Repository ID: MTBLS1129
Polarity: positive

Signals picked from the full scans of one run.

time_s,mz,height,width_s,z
243,719.910,3.0e4,2,-
243,711.687,2.8e4,2,2
243,719.663,2.7e4,2,2
243,952.562,2.5e4,2,-
243,579.129,2.4e4,2,-
243,592.135,2.2e4,1,-
243,580.327,2.1e4,2,-
243,712.911,1.9e4,2,-
243,579.930,1.9e4,2,-
243,721.917,1.8e4,1,-
243,583.530,1.8e4,2,-
243,713.183,1.8e4,1,-
243,703.404,1.7e4,2,-
243,584.334,1.2e4,1,-
243,728.947,7.0e4,2,-
243,729.439,6.6e4,2,2
243,965.578,6.4e4,2,-
243,581.763,6.1e4,2,-
243,587.758,5.9e4,2,-
243,579.547,5.8e4,2,-
243,722.946,5.5e4,2,-
243,575.353,4.4e4,2,-
243,588.538,4.0e4,2,-
243,722.696,3.7e4,1,-
243,965.917,3.5e4,2,-
243,730.919,3.1e4,2,-
243,730.190,2.9e4,1,-
243,730.670,2.9e4,2,2
243,968.216,2.8e4,2,3
243,590.335,2.8e4,2,-
243,587.937,2.5e4,2,-
243,589.137,2.4e4,2,-
243,966.563,2.3e4,1,3
243,588.736,2.2e4,2,-
243,492.294,1.8e4,1,-
243,725.416,1.7e4,2,-
243,723.913,1.5e4,1,-
243,583.159,7.1e4,2,-
243,977.936,6.9e4,2,3
243,979.589,5.2e4,2,3
243,732.167,4.5e4,2,2
243,743.181,4.5e4,2,2
243,595.765,4.3e4,2,-
243,588.136,3.9e4,2,-
243,599.144,3.8e4,2,-
243,571.749,3.7e4,2,-
243,592.541,3.6e4,2,1
243,571.951,3.3e4,1,-
243,499.640,3.1e4,2,-
243,600.141,2.9e4,2,-
243,607.364,2.8e4,3,-
243,731.913,2.7e4,2,2
243,596.742,2.6e4,2,-
243,982.882,2.1e4,1,3
243,600.942,2.1e4,2,-
243,981.243,2.1e4,1,-
243,488.632,1.8e4,1,-
243,584.735,1.7e4,2,-
243,733.420,1.6e4,1,-
243,750.958,7.2e4,2,-
243,594.774,6.9e4,2,-
243,596.942,6.6e4,2,1
243,740.948,6.1e4,2,-
243,590.569,5.9e4,2,-
243,585.964,5.3e4,2,-
243,597.342,5.2e4,2,-
243,580.557,4.6e4,2,-
243,743.426,4.5e4,2,-
243,733.954,4.3e4,2,-
243,577.160,4.2e4,3,-
243,604.575,4.0e4,2,-
243,608.748,3.8e4,1,-
243,741.925,3.3e4,2,-
243,500.638,3.1e4,2,-
243,580.754,3.0e4,2,-
243,714.429,2.8e4,5,-
243,997.893,2.7e4,2,-
243,608.946,2.7e4,2,-
243,597.542,2.6e4,2,-
243,592.335,2.6e4,2,-
243,733.698,2.5e4,1,2
243,736.421,2.4e4,2,-
243,601.142,2.4e4,2,-
243,498.808,2.3e4,2,3
243,593.740,2.3e4,1,-
243,498.638,2.0e4,2,-
243,601.942,1.8e4,1,-
243,593.338,1.7e4,2,-
244,599.374,7.2e4,1,-
244,992.608,7.0e4,2,3
244,592.762,6.5e4,2,-
244,751.449,5.7e4,1,2
244,589.357,5.3e4,2,-
244,606.146,4.7e4,2,-
244,507.142,4.5e4,2,-
244,994.262,4.4e4,2,3
244,506.312,4.3e4,2,-
244,754.435,4.1e4,2,-
244,599.995,4.1e4,2,-
244,754.178,3.8e4,2,2
